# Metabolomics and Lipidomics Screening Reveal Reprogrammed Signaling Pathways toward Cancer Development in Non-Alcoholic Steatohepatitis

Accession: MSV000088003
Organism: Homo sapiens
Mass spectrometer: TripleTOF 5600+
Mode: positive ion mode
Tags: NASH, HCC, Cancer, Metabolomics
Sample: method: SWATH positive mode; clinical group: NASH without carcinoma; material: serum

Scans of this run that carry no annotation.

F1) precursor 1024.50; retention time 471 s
(733.3395 59)
(733.8310 42)
(734.3412 29)
(744.3211 45)
(744.8230 30)
(752.3038 54)
(752.8135 47)
(753.3047 22)
(755.3154 18)
(763.2966 65)
(763.8067 37)
(764.3021 19)
(768.8464 42)
(769.3572 25)
(771.2946 36)
(771.7932 40)
(774.2840 25)
(774.7956 20)
(787.8292 18)
(1001.5481 34)
(1003.5327 101)
(1004.5360 44)
(1005.5403 83)
(1006.5485 29)
(1019.5464 34)
(1020.5114 1000)
(1021.5163 507)
(1022.5181 248)

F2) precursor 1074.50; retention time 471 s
(733.3312 245)
(733.8338 176)
(734.3381 226)
(740.2844 264)
(744.3238 202)
(744.8181 209)
(763.2916 224)
(812.2575 205)
(869.3445 322)
(1054.0902 194)
(1054.5610 301)
(1055.5663 173)
(1056.5931 287)
(1057.6001 166)
(1058.4634 1000)
(1058.6204 240)
(1059.4730 325)
(1059.6566 347)
(1060.4792 227)
(1060.5912 197)
(1060.6439 793)
(1061.6570 528)
(1062.6578 309)
(1068.0148 189)
(1068.5808 219)
(1070.6229 303)
(1071.6262 379)
(1072.6387 333)

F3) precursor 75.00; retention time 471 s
(51.0206 43)
(53.0020 99)
(55.0552 23)
(57.0353 150)
(58.0304 23)
(58.0654 29)
(59.0508 1000)
(60.0424 29)
(60.0573 107)
(61.0384 113)
(65.0393 37)
(69.0431 63)
(70.0625 95)
(72.0419 13)

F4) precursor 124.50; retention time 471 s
(55.0195 109)
(55.0547 127)
(58.0652 833)
(59.0487 483)
(59.0723 211)
(61.0343 84)
(65.0389 339)
(67.0546 161)
(70.0656 176)
(72.0815 91)
(73.0671 280)
(77.0379 388)
(78.0392 86)
(79.0531 213)
(83.0530 107)
(84.0462 139)
(84.0797 258)
(86.0685 90)
(91.0565 394)
(92.0518 99)
(101.0598 78)
(105.0340 120)
(106.0654 242)
(108.0830 137)
(114.0938 120)
(118.0874 1000)
(121.0315 231)
(121.0722 81)

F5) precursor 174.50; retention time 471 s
(67.0542 230)
(70.0655 340)
(73.0634 280)
(77.0402 241)
(84.9593 236)
(91.0543 335)
(103.0415 239)
(105.0686 286)
(107.0825 365)
(117.0643 262)
(128.0533 458)
(129.0710 238)
(133.0630 294)
(135.0450 349)
(139.0727 224)
(143.0764 288)
(146.0619 380)
(149.0238 1000)
(149.1165 254)
(153.0753 250)
(156.0849 334)
(157.1002 294)
(158.1504 222)
(162.1139 999)
(163.0415 552)
(163.1187 217)
(170.0949 400)
(171.0960 222)

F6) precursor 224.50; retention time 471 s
(69.0705 125)
(91.0550 149)
(93.0692 156)
(117.0705 150)
(120.0804 210)
(121.0291 123)
(129.0674 219)
(129.1281 157)
(130.0685 206)
(133.0680 135)
(134.0614 727)
(140.9998 128)
(146.0628 168)
(147.0486 122)
(149.0231 1000)
(159.0634 267)
(161.0963 146)
(173.0951 202)
(177.0555 148)
(177.1268 159)
(189.1247 136)
(199.0916 168)
(205.1586 743)
(206.1605 171)
(209.0957 143)
(214.0861 202)
(219.1722 331)
(220.1824 274)

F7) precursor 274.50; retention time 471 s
(57.0696 26)
(89.0592 35)
(91.0520 15)
(104.1049 18)
(120.0810 20)
(121.0287 50)
(130.0495 14)
(133.0885 44)
(145.1029 17)
(147.0753 28)
(149.0233 1000)
(150.0268 126)
(156.0376 15)
(158.1435 17)
(175.1112 20)
(177.1133 46)
(203.1012 15)
(205.0856 67)
(223.0955 23)
(229.2141 14)
(239.1462 28)
(246.1547 13)
(251.1965 16)
(255.2388 24)
(258.1107 26)
(265.1103 14)
(265.1624 34)
(270.2780 22)

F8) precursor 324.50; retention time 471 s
(69.0692 130)
(89.0583 339)
(98.9832 138)
(130.0602 191)
(133.0853 308)
(152.0270 156)
(159.0910 130)
(177.1084 254)
(197.9273 171)
(227.0912 242)
(242.1519 180)
(257.1084 184)
(279.2259 173)
(289.1281 168)
(297.1804 139)
(301.1298 432)
(302.1570 261)
(303.1239 1000)
(304.1237 394)
(305.1187 313)
(307.1245 141)
(307.1747 244)
(311.2032 326)
(314.1456 205)
(317.1044 434)
(319.0997 165)
(321.1317 270)
(322.1454 186)

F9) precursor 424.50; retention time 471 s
(89.0614 219)
(131.0714 20)
(133.0874 366)
(134.0912 31)
(175.1004 27)
(177.1145 191)
(178.1201 25)
(207.0357 29)
(221.0901 28)
(221.1387 54)
(263.1753 23)
(265.1677 23)
(327.2031 43)
(371.2286 74)
(397.2487 23)
(407.2029 21)
(409.1878 73)
(410.1240 21)
(410.1906 29)
(411.2333 37)
(415.2560 1000)
(416.2627 315)
(417.2622 60)
(418.2650 23)
(419.2541 23)
(419.7641 25)
(420.2700 31)
(422.1794 23)

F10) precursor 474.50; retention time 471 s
(87.0452 53)
(89.0605 285)
(90.0644 52)
(131.0722 55)
(133.0872 895)
(134.0909 141)
(175.0981 62)
(177.1136 525)
(178.1182 99)
(221.1401 198)
(265.1675 139)
(309.1945 98)
(327.2036 55)
(353.2206 66)
(371.2301 123)
(415.2567 156)
(416.2584 43)
(441.2728 46)
(445.2556 103)
(453.2133 396)
(454.2174 94)
(455.2494 104)
(456.2404 36)
(459.2815 1000)
(460.2875 672)
(461.2880 223)
(462.2882 42)
(472.2762 35)

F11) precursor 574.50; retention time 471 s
(133.0842 100)
(485.3002 110)
(543.3005 550)
(544.3158 181)
(550.3073 92)
(551.1976 109)
(551.2761 90)
(553.3225 95)
(555.3136 166)
(556.3318 134)
(557.3421 112)
(558.2959 117)
(559.7850 208)
(560.3182 1000)
(560.8175 96)
(561.1745 96)
(561.3245 310)
(562.3432 88)
(563.3460 112)
(564.3364 116)
(565.2799 418)
(566.2867 146)
(568.2813 116)
(569.3118 188)
(570.3622 263)
(571.2646 99)
(571.3544 149)
(572.3399 224)

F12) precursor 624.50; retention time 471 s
(120.0820 150)
(175.1194 110)
(284.0901 154)
(302.1001 132)
(355.0690 89)
(403.1613 153)
(421.1710 90)
(431.1577 177)
(445.2552 496)
(446.2578 127)
(449.1665 88)
(544.2415 174)
(562.2509 106)
(574.2980 566)
(575.2999 195)
(603.7931 1000)
(604.2947 806)
(604.7972 486)
(605.2975 155)
(610.1857 128)
(610.3523 108)
(611.1881 70)
(614.7863 604)
(615.2847 468)
(615.7886 167)
(616.2819 76)
(619.4927 79)
(622.7735 336)

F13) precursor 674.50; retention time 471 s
(274.1049 110)
(428.1447 110)
(445.2544 408)
(446.1558 179)
(574.2938 355)
(575.2139 115)
(575.3003 137)
(593.2300 106)
(641.8923 120)
(642.3911 107)
(645.3331 1000)
(646.3353 324)
(649.3579 143)
(651.2814 246)
(651.7786 170)
(652.2842 190)
(652.8174 742)
(653.3157 448)
(653.8183 197)
(666.3806 136)
(666.8269 133)
(667.4082 129)
(671.3414 114)

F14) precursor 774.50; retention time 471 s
(445.2546 37)
(645.3289 43)
(752.3083 758)
(752.8109 1000)
(753.3126 803)
(753.8121 500)
(754.3167 81)
(754.8138 36)
(755.3145 163)
(755.8170 98)
(756.3157 66)
(756.8149 24)
(758.4137 32)
(763.3003 244)
(763.8012 523)
(764.3066 321)
(764.8007 52)
(765.3158 42)
(766.3053 38)
(766.8019 24)
(768.8491 227)
(769.3515 275)
(769.8528 98)
(770.3530 39)
(771.2891 114)
(771.7906 99)
(772.2926 65)
(772.7877 30)

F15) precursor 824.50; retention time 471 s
(645.3279 152)
(733.3256 1000)
(733.8323 590)
(734.3357 316)
(744.3202 659)
(744.8217 359)
(796.4890 182)
(801.2601 222)
(801.7599 216)
(802.2623 194)
(803.3073 312)
(804.2733 346)
(804.7673 156)
(805.2802 164)
(807.2917 214)
(807.8116 200)
(808.4931 512)
(809.3265 173)
(809.5052 231)
(810.4926 173)
(812.2442 217)
(812.7495 165)
(813.2446 149)
(815.2456 157)
(818.4717 416)
(819.4886 233)
(820.4731 157)
(821.3254 207)

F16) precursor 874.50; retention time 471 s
(603.7907 168)
(604.2908 237)
(645.3289 152)
(733.3304 694)
(733.8304 562)
(734.3372 267)
(744.3232 1000)
(744.8259 754)
(745.3260 475)
(752.3079 698)
(752.8066 311)
(753.3115 234)
(755.3168 164)
(755.8257 168)
(763.3068 199)
(838.5108 307)
(842.2214 145)
(852.5125 153)
(853.5264 182)
(854.4980 246)
(860.4937 307)
(861.4925 265)
(862.4887 154)
(864.4576 237)
(866.4969 172)
(869.8129 219)
(870.3129 169)
(870.8180 140)

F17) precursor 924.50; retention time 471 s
(675.8154 42)
(676.3207 57)
(733.3404 106)
(733.8269 126)
(734.3372 38)
(744.3295 65)
(752.3152 69)
(864.5135 42)
(902.5654 35)
(903.5081 64)
(905.4824 1000)
(906.4869 562)
(907.4799 206)
(908.4952 73)
(908.5553 42)
(909.4914 33)
(909.5942 33)
(909.8914 38)
(914.1953 38)
(914.5248 49)
(915.5303 63)
(918.4523 61)
(919.5477 42)
(920.5510 41)
(921.1913 35)
(921.5465 45)
(922.1850 33)
(922.5195 33)

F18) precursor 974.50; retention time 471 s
(645.3326 91)
(733.3339 904)
(733.8353 1000)
(734.3355 480)
(734.8352 118)
(744.3234 261)
(744.8270 275)
(745.3227 102)
(752.3090 266)
(752.8136 205)
(753.3127 105)
(763.3022 76)
(950.5893 83)
(951.4083 435)
(952.4050 195)
(953.8462 93)
(954.1889 93)
(954.5227 71)
(959.5578 79)
(961.1827 85)
(961.5270 93)
(965.5632 113)
(966.5187 70)
(967.1783 66)
(967.5176 98)
(971.5520 234)
(972.5549 169)
(974.5098 73)

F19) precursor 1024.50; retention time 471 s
(733.3329 47)
(733.8347 32)
(744.3240 29)
(744.8244 26)
(752.3067 44)
(752.8145 37)
(753.3079 21)
(763.3005 44)
(763.7894 32)
(764.3010 31)
(766.3091 17)
(768.8465 23)
(769.3544 18)
(771.2877 27)
(771.7908 26)
(774.2981 26)
(774.7973 22)
(782.2714 25)
(785.2825 21)
(1003.5320 108)
(1004.5214 56)
(1005.5294 95)
(1006.5185 33)
(1015.5474 21)
(1016.6287 26)
(1020.5104 1000)
(1021.5105 571)
(1022.5279 188)

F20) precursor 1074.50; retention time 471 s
(733.3289 1000)
(733.8314 751)
(734.3343 383)
(734.8239 329)
(740.2811 367)
(741.2764 275)
(744.3220 749)
(744.8268 404)
(745.3298 312)
(752.2967 509)
(752.8148 389)
(763.3011 307)
(793.7615 276)
(824.2928 269)
(869.3223 357)
(1054.5942 338)
(1056.5991 733)
(1057.3815 263)
(1058.4727 768)
(1059.4760 658)
(1060.5048 319)
(1060.6478 747)
(1061.6432 669)
(1062.6428 328)
(1064.4832 263)
(1066.5793 407)
(1070.5939 275)
(1072.6233 409)

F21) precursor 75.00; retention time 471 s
(51.0216 11)
(53.0014 96)
(53.0364 39)
(55.0538 31)
(58.0648 83)
(59.0484 1000)
(60.0479 79)
(60.0805 41)
(61.0308 145)
(62.0397 38)
(65.0369 21)
(69.0440 40)
(70.0636 27)
(72.0467 27)
(72.9352 18)

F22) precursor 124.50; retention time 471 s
(53.0394 82)
(55.0548 76)
(58.0669 705)
(59.0496 626)
(59.0738 140)
(60.0454 79)
(61.0304 103)
(65.0387 314)
(67.0558 88)
(70.0652 184)
(71.0637 103)
(73.0659 200)
(77.0401 241)
(79.0550 196)
(80.0527 87)
(84.0442 76)
(84.0802 148)
(91.0556 275)
(93.0607 155)
(95.0851 90)
(106.0661 211)
(114.0674 83)
(115.0554 89)
(117.0624 163)
(118.0877 1000)
(121.0301 167)
(122.0363 81)
(122.0937 108)

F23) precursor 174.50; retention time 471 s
(59.0487 240)
(73.0644 220)
(77.0393 197)
(84.9613 167)
(89.0585 160)
(91.0560 308)
(93.0674 263)
(107.0509 198)
(117.0593 189)
(120.0793 198)
(121.0921 168)
(128.0525 272)
(130.0863 280)
(133.0673 189)
(135.0428 254)
(136.0426 172)
(143.1156 164)
(146.0622 421)
(147.0585 200)
(149.0233 1000)
(151.0984 216)
(152.0650 196)
(157.0973 178)
(160.0931 159)
(162.1123 759)
(163.0402 315)
(169.0815 170)
(170.0950 286)

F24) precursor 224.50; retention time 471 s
(57.0702 168)
(69.0719 225)
(77.0392 242)
(79.0550 168)
(91.0566 185)
(93.0715 179)
(111.1171 165)
(117.0690 197)
(121.0307 175)
(129.0747 167)
(133.0992 207)
(134.0606 858)
(135.0630 222)
(145.1022 284)
(149.0240 905)
(150.0266 253)
(158.0296 210)
(159.0649 474)
(162.0616 202)
(165.0570 318)
(173.0862 183)
(177.1303 299)
(184.1152 229)
(203.0537 209)
(205.1584 1000)
(206.1635 191)
(219.1733 321)
(220.1866 327)

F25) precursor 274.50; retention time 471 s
(57.0693 34)
(89.0594 44)
(104.1048 30)
(120.0803 22)
(121.0282 56)
(129.0628 15)
(130.0520 27)
(133.0842 45)
(149.0228 1000)
(150.0244 114)
(151.0271 20)
(161.0971 14)
(171.1142 17)
(177.1121 41)
(195.1062 14)
(201.0443 19)
(205.0837 71)
(221.1192 16)
(238.1471 14)
(251.1713 16)
(257.0909 15)
(257.1802 14)
(258.1108 32)
(259.1179 14)
(261.1320 15)
(262.1263 16)
(265.1576 43)
(266.1121 16)

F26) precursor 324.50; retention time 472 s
(89.0610 158)
(125.0572 107)
(133.0853 215)
(174.9963 107)
(177.1177 114)
(197.9269 270)
(223.0652 129)
(231.1848 115)
(249.1580 136)
(253.1789 136)
(273.9556 142)
(276.1150 142)
(287.2217 130)
(301.1391 473)
(301.1920 157)
(302.1859 149)
(303.1253 1000)
(304.1339 167)
(304.1936 125)
(305.1357 133)
(306.1588 149)
(307.1960 150)
(311.1711 118)
(311.2078 177)
(314.1643 202)
(317.1180 238)
(321.1270 240)
(322.1606 119)

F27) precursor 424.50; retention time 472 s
(86.0592 34)
(89.0593 189)
(133.0869 332)
(134.0918 33)
(176.1083 21)
(177.1131 147)
(178.1174 23)
(207.0301 56)
(221.0871 41)
(221.1384 67)
(265.1633 31)
(295.1035 42)
(296.1044 20)
(327.2045 40)
(353.2151 22)
(371.2260 40)
(395.2429 20)
(401.2576 22)
(403.1722 23)
(404.7562 20)
(409.1819 110)
(410.1846 21)
(411.2247 40)
(415.2557 1000)
(416.2605 294)
(417.2585 68)
(419.7619 28)
(421.1884 22)

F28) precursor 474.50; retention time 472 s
(87.0455 42)
(89.0605 291)
(131.0722 57)
(133.0871 768)
(134.0912 139)
(175.0989 66)
(177.1134 473)
(178.1172 107)
(221.1405 206)
(239.1507 43)
(265.1685 144)
(283.1798 36)
(309.1947 90)
(327.2052 65)
(353.2182 75)
(371.2309 120)
(415.2575 182)
(416.2583 46)
(441.2692 49)
(445.1229 47)
(445.2528 93)
(453.2114 309)
(454.2155 70)
(455.2452 126)
(459.2810 1000)
(460.2864 724)
(461.2874 200)
(462.2864 50)

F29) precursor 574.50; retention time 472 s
(133.0861 92)
(177.1111 82)
(523.2768 94)
(543.2994 578)
(544.3071 210)
(546.2166 76)
(550.3091 77)
(551.2031 79)
(552.3162 94)
(553.3072 100)
(555.3054 71)
(556.3429 128)
(557.8063 110)
(559.7769 149)
(560.3236 1000)
(561.3243 564)
(561.8004 88)
(562.3311 129)
(563.2370 97)
(563.3281 71)
(563.4152 88)
(564.3484 112)
(564.8644 76)
(565.2831 405)
(566.2810 125)
(570.3658 124)
(571.3633 113)
(572.3394 181)

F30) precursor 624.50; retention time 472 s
(120.0810 136)
(175.1201 96)
(284.0909 125)
(302.0998 115)
(355.0731 74)
(403.1627 140)
(421.1747 69)
(431.1592 175)
(445.2543 448)
(446.2560 107)
(516.2433 67)
(544.2440 160)
(562.2540 126)
(574.2961 463)
(575.2981 165)
(594.7913 65)
(603.7932 1000)
(604.2923 741)
(604.7970 349)
(605.2963 181)
(610.1851 127)
(610.3326 114)
(611.1871 89)
(614.7837 571)
(615.2850 557)
(615.7863 179)
(619.4940 83)
(622.7729 283)

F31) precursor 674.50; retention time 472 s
(274.1020 103)
(428.1440 118)
(445.2488 370)
(446.1498 130)
(574.2959 387)
(575.2946 148)
(593.2288 145)
(641.8897 119)
(642.4059 133)
(645.3326 1000)
(646.3296 266)
(649.3746 130)
(650.3817 94)
(650.8901 94)
(651.2831 263)
(651.7855 163)
(652.8166 630)
(653.3151 470)
(653.8209 149)
(654.3282 164)
(663.3662 103)
(666.4053 108)
(666.8099 134)
(667.4033 123)
(671.3470 101)

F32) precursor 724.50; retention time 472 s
(175.1186 128)
(187.0730 189)
(203.0685 100)
(242.0788 236)
(244.0937 100)
(260.0903 108)
(359.1216 114)
(361.1374 132)
(371.1227 102)
(389.1324 397)
(445.2523 688)
(446.1537 146)
(446.2585 152)
(543.1720 180)
(561.1823 289)
(574.2955 757)
(575.3004 250)
(632.3056 243)
(632.8050 164)
(645.3322 1000)
(646.3364 537)
(647.3410 153)
(686.8122 153)
(687.3145 105)
(690.2387 204)
(708.2502 358)
(709.2506 112)

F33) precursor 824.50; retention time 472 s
(445.2525 127)
(574.2955 102)
(645.3326 230)
(733.3322 605)
(733.8355 599)
(734.3374 253)
(734.8348 98)
(744.3217 365)
(744.8328 194)
(758.4276 116)
(793.2733 99)
(796.4841 387)
(797.5046 134)
(801.2487 134)
(803.2996 112)
(804.2579 180)
(807.2846 127)
(808.4943 202)
(808.8353 1000)
(809.3376 937)
(809.8331 462)
(810.3305 177)
(810.4967 100)
(818.4749 200)
(819.4821 117)
(819.8257 210)
(820.3290 148)
(820.4816 105)

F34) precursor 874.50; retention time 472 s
(733.3283 314)
(733.8422 141)
(744.3235 1000)
(744.8261 751)
(745.3270 387)
(752.3098 640)
(752.8071 579)
(753.3118 343)
(755.3107 240)
(755.8150 192)
(763.2985 165)
(763.8126 231)
(850.7147 163)
(853.5154 142)
(854.5022 193)
(855.5192 171)
(859.3570 171)
(860.4986 447)
(861.4859 256)
(861.8241 164)
(862.4838 208)
(864.4703 410)
(865.4684 224)
(868.4637 165)
(869.8110 224)
(870.3173 198)
(871.3013 147)
(872.8151 183)

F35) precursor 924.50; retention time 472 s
(289.9315 32)
(676.3206 39)
(733.3433 73)
(733.8388 58)
(744.3275 53)
(744.8252 41)
(752.3141 41)
(752.8224 53)
(902.8390 44)
(903.5140 32)
(904.0081 40)
(905.4837 1000)
(906.3888 45)
(906.4848 434)
(907.4965 176)
(907.5715 62)
(908.5060 109)
(908.5693 50)
(909.4860 58)
(910.5106 35)
(912.4708 36)
(913.8284 59)
(914.1826 67)
(914.5229 36)
(919.5598 75)
(920.5698 34)
(921.5311 35)
(922.1827 36)

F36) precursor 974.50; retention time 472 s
(645.3253 87)
(733.3306 1000)
(733.8318 971)
(734.3326 518)
(734.8370 122)
(744.3217 294)
(744.8243 344)
(745.3342 101)
(752.3099 246)
(752.8092 221)
(753.3070 128)
(950.5647 106)
(951.4030 568)
(952.4040 263)
(953.5207 141)
(953.8425 144)
(954.1848 148)
(959.5411 193)
(960.5596 91)
(961.5024 154)
(965.5660 89)
(966.5524 128)
(967.1934 91)
(967.5259 134)
(968.1865 97)
(968.5117 152)
(971.5555 374)
(972.5535 259)

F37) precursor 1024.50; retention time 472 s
(733.3302 50)
(733.8354 42)
(744.3268 31)
(744.8327 33)
(752.3103 61)
(752.8106 37)
(753.3098 22)
(763.3019 61)
(763.8012 53)
(764.3045 32)
(768.8519 39)
(769.3398 22)
(771.2785 49)
(771.7807 27)
(774.2877 23)
(782.2863 28)
(809.3358 31)
(1002.5742 19)
(1003.5303 105)
(1004.5458 44)
(1005.5308 99)
(1006.5377 47)
(1007.5226 29)
(1014.5275 23)
(1017.6106 19)
(1020.5103 1000)
(1021.5153 523)
(1022.5072 199)

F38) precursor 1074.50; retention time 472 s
(733.3359 421)
(733.8336 398)
(744.3287 248)
(744.8256 311)
(752.3203 701)
(752.8214 201)
(753.8216 218)
(812.2776 200)
(836.3325 219)
(869.3365 224)
(870.3319 251)
(926.3549 303)
(1030.6378 225)
(1053.0337 180)
(1056.5905 409)
(1057.5583 200)
(1058.4795 807)
(1059.4797 774)
(1060.4680 381)
(1060.6433 1000)
(1061.4548 323)
(1061.6555 460)
(1062.6462 277)
(1064.0647 190)
(1065.4747 190)
(1070.0524 190)
(1070.6531 451)
(1072.6095 298)

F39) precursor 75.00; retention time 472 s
(51.0233 12)
(53.0028 137)
(53.0393 25)
(55.0535 38)
(58.0592 30)
(58.8752 41)
(59.0502 1000)
(60.0511 124)
(60.0821 46)
(61.0083 13)
(61.0360 187)
(62.0309 40)
(65.0393 48)
(67.9899 14)
(68.0446 21)
(69.0451 124)
(72.0820 51)
(73.0642 29)

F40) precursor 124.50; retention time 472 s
(55.0548 90)
(56.0488 66)
(57.0593 117)
(58.0649 581)
(59.0494 351)
(59.0719 205)
(61.0379 74)
(65.0379 274)
(67.0537 161)
(70.0655 204)
(72.0822 137)
(73.0651 187)
(77.0382 263)
(78.0363 84)
(79.0544 153)
(84.0449 94)
(84.0802 110)
(86.0964 58)
(91.0529 169)
(92.0498 74)
(93.0554 105)
(104.0497 60)
(106.0639 75)
(114.0688 132)
(114.0920 132)
(118.0874 1000)
(119.0926 96)
(121.0276 81)

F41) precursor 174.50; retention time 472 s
(55.0534 239)
(70.0654 473)
(77.0385 528)
(79.0524 339)
(84.0806 302)
(84.9594 274)
(91.0522 333)
(103.0443 285)
(105.0674 257)
(115.0546 395)
(117.0569 381)
(118.0627 239)
(120.0780 387)
(128.0498 426)
(135.0437 474)
(135.0991 244)
(139.0700 294)
(143.1177 327)
(146.0609 275)
(147.0582 256)
(149.0212 1000)
(153.1204 262)
(162.1131 749)
(163.0355 420)
(169.0803 254)
(170.0942 326)
(171.0952 368)
(172.0771 266)

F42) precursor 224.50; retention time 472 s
(57.0702 125)
(69.0697 158)
(77.0364 140)
(93.0679 165)
(111.1135 172)
(121.0261 121)
(129.0694 221)
(133.0953 262)
(134.0579 1000)
(135.0572 184)
(145.0987 175)
(147.0633 146)
(149.0207 993)
(158.0217 129)
(159.0659 340)
(165.0526 196)
(173.0824 214)
(177.0521 189)
(177.1234 165)
(188.0689 127)
(203.0537 147)
(205.1572 713)
(207.0346 143)
(213.1706 123)
(214.0889 197)
(217.1063 239)
(219.1734 179)
(220.1810 274)

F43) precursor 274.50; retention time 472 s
(57.0703 25)
(89.0601 23)
(104.1056 15)
(121.0306 37)
(123.0426 15)
(129.0672 16)
(130.0511 20)
(133.0867 31)
(135.0858 12)
(149.0242 1000)
(150.0274 107)
(151.0303 23)
(161.0987 17)
(177.1148 31)
(201.0467 15)
(205.0866 66)
(223.0981 15)
(223.2120 13)
(229.2143 12)
(239.1499 22)
(252.1660 20)
(255.1707 17)
(258.1137 18)
(259.1098 27)
(259.2048 15)
(263.1322 20)
(265.1673 41)
(270.2757 16)

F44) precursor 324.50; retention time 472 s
(130.0658 197)
(133.0882 381)
(159.1173 183)
(175.0873 155)
(177.1166 303)
(195.1169 156)
(197.9315 244)
(217.1031 164)
(223.0719 166)
(241.0937 172)
(255.1194 177)
(256.1089 142)
(301.1337 378)
(302.1366 291)
(303.1200 1000)
(304.1251 176)
(304.2016 321)
(305.0607 195)
(305.1510 322)
(305.2247 155)
(309.2076 177)
(311.1193 215)
(311.2090 247)
(314.1169 218)
(315.1861 357)
(317.1214 368)
(319.1010 159)
(321.1336 200)

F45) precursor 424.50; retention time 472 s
(89.0580 190)
(133.0848 333)
(177.1118 146)
(207.0367 30)
(221.0828 63)
(221.1395 55)
(239.1417 25)
(265.1602 32)
(281.0522 28)
(295.1067 42)
(297.1067 25)
(327.2023 26)
(369.1095 30)
(371.2209 63)
(394.2436 30)
(400.1916 25)
(401.2353 30)
(403.1641 25)
(404.7479 39)
(407.1483 23)
(409.1813 130)
(410.1258 31)
(411.2117 52)
(415.2534 1000)
(416.2594 317)
(417.2582 90)
(419.7556 34)
(422.1503 26)

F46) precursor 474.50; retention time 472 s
(87.0444 56)
(89.0593 281)
(90.0636 38)
(131.0717 53)
(133.0864 836)
(134.0906 96)
(175.0981 69)
(177.1129 533)
(178.1168 82)
(221.1402 215)
(265.1662 138)
(283.1796 44)
(309.1936 91)
(327.2015 51)
(353.2192 66)
(371.2303 113)
(415.2576 180)
(416.2590 55)
(441.2720 55)
(445.2556 96)
(453.2124 341)
(454.2142 73)
(455.2478 108)
(459.2800 1000)
(460.2856 667)
(461.2886 197)
(462.2884 39)
(472.2761 44)

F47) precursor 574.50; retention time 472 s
(89.0603 52)
(133.0869 97)
(217.1052 64)
(542.3325 57)
(543.3062 533)
(543.8398 55)
(544.3090 205)
(545.3116 72)
(546.3282 54)
(552.3339 59)
(553.3085 65)
(555.3165 60)
(556.3510 70)
(557.3151 136)
(557.8057 57)
(558.3092 65)
(559.7791 96)
(560.3280 1000)
(560.7979 69)
(561.3264 421)
(562.3304 119)
(565.2836 427)
(566.2930 113)
(567.2910 55)
(569.8040 84)
(570.3573 153)
(571.2827 61)
(571.3557 53)

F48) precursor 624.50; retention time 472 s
(120.0819 152)
(175.1204 91)
(284.0906 134)
(302.1011 120)
(355.0727 101)
(403.1620 171)
(421.1689 91)
(431.1560 193)
(445.2526 473)
(446.2558 99)
(516.2490 80)
(534.2534 82)
(544.2418 166)
(562.2502 128)
(574.2944 534)
(575.2984 175)
(603.7943 1000)
(604.2964 735)
(604.8007 405)
(605.2969 176)
(610.1814 104)
(610.3489 132)
(614.7858 553)
(615.2869 551)
(615.7886 198)
(616.2927 108)
(619.4900 81)
(622.7703 359)

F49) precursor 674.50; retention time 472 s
(428.1432 113)
(445.2541 389)
(446.1522 178)
(574.2979 474)
(575.2144 139)
(575.3046 128)
(593.2227 168)
(641.8949 135)
(642.3992 125)
(645.3342 1000)
(646.3376 294)
(647.3458 103)
(649.3725 160)
(650.4003 128)
(651.2851 245)
(651.7868 145)
(652.2913 115)
(652.8137 631)
(653.3171 496)
(653.8218 111)
(654.3284 205)
(663.3800 156)
(666.3887 124)
(667.4105 137)

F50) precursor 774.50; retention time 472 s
(445.2500 35)
(645.3337 40)
(752.3137 648)
(752.8140 713)
(753.3167 1000)
(753.8205 387)
(754.3196 53)
(754.8103 34)
(755.3173 151)
(755.8184 104)
(756.3207 51)
(756.8242 20)
(758.4196 31)
(763.3066 217)
(763.8062 276)
(764.3069 90)
(764.8117 45)
(765.3101 25)
(766.3080 37)
(766.8074 28)
(768.8553 176)
(769.3571 162)
(769.8601 109)
(770.3594 33)
(771.2941 102)
(771.7945 78)
(772.2921 47)
(772.7918 28)

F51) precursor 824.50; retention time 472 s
(442.1576 33)
(445.2556 63)
(574.2951 56)
(645.3314 125)
(646.3323 44)
(733.3380 61)
(733.8396 39)
(744.3243 43)
(758.4220 72)
(759.4163 36)
(759.8489 65)
(760.3510 70)
(760.8516 36)
(770.8366 46)
(771.3442 41)
(803.3109 29)
(804.2829 29)
(808.5001 30)
(808.8362 668)
(809.3379 1000)
(809.8392 324)
(810.3417 135)
(810.8439 49)
(818.4781 45)
(819.8314 195)
(820.3286 184)
(820.8315 98)
(821.3307 47)
